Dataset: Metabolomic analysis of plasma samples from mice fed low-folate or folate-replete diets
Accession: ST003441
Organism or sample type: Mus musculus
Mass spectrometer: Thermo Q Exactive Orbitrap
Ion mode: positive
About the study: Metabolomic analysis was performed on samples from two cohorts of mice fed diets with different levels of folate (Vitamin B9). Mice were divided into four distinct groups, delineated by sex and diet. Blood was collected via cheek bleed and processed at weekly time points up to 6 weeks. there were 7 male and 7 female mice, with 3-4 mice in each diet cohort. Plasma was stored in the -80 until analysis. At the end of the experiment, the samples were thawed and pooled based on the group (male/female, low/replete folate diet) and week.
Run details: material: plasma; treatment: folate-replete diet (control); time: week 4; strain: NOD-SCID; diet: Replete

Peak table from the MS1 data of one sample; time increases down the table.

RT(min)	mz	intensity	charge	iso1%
9.40	814.625	5.2e5	-	-
9.40	647.134	4.4e5	-	-
9.40	795.057	3.5e5	-	-
9.40	127.020	3.0e5	-	-
9.40	194.118	3.0e5	-	-
9.42	522.120	8.0e5	-	-
9.42	147.123	8.0e5	-	-
9.42	117.091	7.6e5	-	-
9.42	853.495	6.1e5	-	-
9.42	716.420	5.6e5	-	-
9.42	822.960	3.9e5	-	-
9.42	126.017	3.7e5	-	-
9.42	168.069	3.2e5	-	-
9.42	676.355	2.9e5	-	-
9.44	781.911	5.7e5	-	-
9.44	787.761	4.0e5	-	-
9.44	734.568	3.0e5	-	-
9.46	127.021	4.8e5	-	-
9.46	750.488	4.2e5	-	-
9.46	787.661	3.9e5	-	-
9.46	970.586	2.7e5	-	-
9.46	215.094	2.4e5	-	-
9.48	751.094	4.3e5	-	-
9.48	170.092	2.4e5	-	-
9.50	626.079	7.5e5	-	-
9.50	376.051	5.0e5	-	-
9.50	750.680	4.8e5	-	-
9.50	750.245	4.4e5	-	-
9.50	187.126	3.8e5	-	-
9.50	508.105	1.8e5	-	-
9.52	87.055	6.9e5	-	-
9.52	116.034	3.3e5	-	-
9.52	716.238	2.4e5	-	-
9.54	787.862	4.6e5	-	-
9.54	648.062	2.4e5	-	-
9.54	763.592	1.5e5	-	-
9.56	398.033	9.2e5	-	-
9.56	781.813	5.1e5	-	-
9.56	273.018	4.4e5	-	-
9.56	853.431	4.0e5	-	-
9.56	219.134	3.9e5	-	-
9.56	288.119	2.5e5	-	-
9.56	400.244	1.7e5	-	-
9.56	797.016	1.5e5	-	-
9.58	829.278	3.7e5	-	-
9.58	242.125	2.9e5	-	-
9.58	743.539	2.7e5	-	-
9.58	157.074	1.9e5	-	-
9.60	155.043	7.7e5	-	-
9.60	295.096	3.1e5	-	-
9.60	420.015	2.9e5	-	-
9.60	86.060	2.9e5	-	-
9.60	152.047	2.8e5	-	-
9.60	873.628	2.6e5	-	-
9.60	708.374	2.1e5	-	-
9.60	259.025	1.9e5	-	-
9.60	87.044	1.9e5	-	-
9.62	104.071	9.1e5	-	-
9.62	103.955	4.0e5	-	-
9.62	279.159	2.7e5	-	-
9.62	158.154	2.4e5	-	-
9.62	100.076	2.4e5	-	-
9.62	365.105	2.3e5	-	-
9.62	788.112	2.2e5	-	-
9.62	234.145	1.8e5	-	-
9.62	641.285	1.7e5	-	-
9.62	484.106	1.7e5	-	-
9.62	210.088	1.7e5	-	-
9.64	169.986	9.0e5	-	-
9.64	708.326	4.3e5	-	-
9.64	710.830	4.3e5	-	-
9.64	681.903	3.4e5	-	-
9.64	822.803	3.0e5	-	-
9.64	744.824	2.3e5	-	-
9.64	307.026	2.3e5	-	-
9.64	316.982	1.9e5	-	-
9.64	679.880	1.9e5	-	-
9.66	226.116	2.9e5	-	-
9.68	190.071	4.1e5	-	-
9.68	875.232	3.7e5	-	-
9.68	212.053	3.1e5	-	-
9.68	213.123	1.6e5	-	-
9.68	261.156	1.6e5	-	-
9.68	99.879	1.5e5	-	-
9.68	326.108	1.3e5	-	-
9.70	750.441	5.1e5	-	-
9.70	245.161	5.1e5	-	-
9.70	676.082	3.5e5	-	-
9.70	168.044	3.4e5	-	-
9.70	781.713	2.9e5	-	-
9.70	679.969	2.5e5	-	-
9.70	290.087	2.4e5	-	-
9.70	348.090	1.6e5	-	-
9.72	716.239	4.7e5	-	-
9.72	970.476	2.8e5	-	-
9.72	144.066	1.5e5	-	-
9.74	909.907	6.3e5	2	79
9.74	822.855	4.2e5	-	-
9.74	743.690	2.9e5	-	-
9.74	750.199	2.3e5	-	-
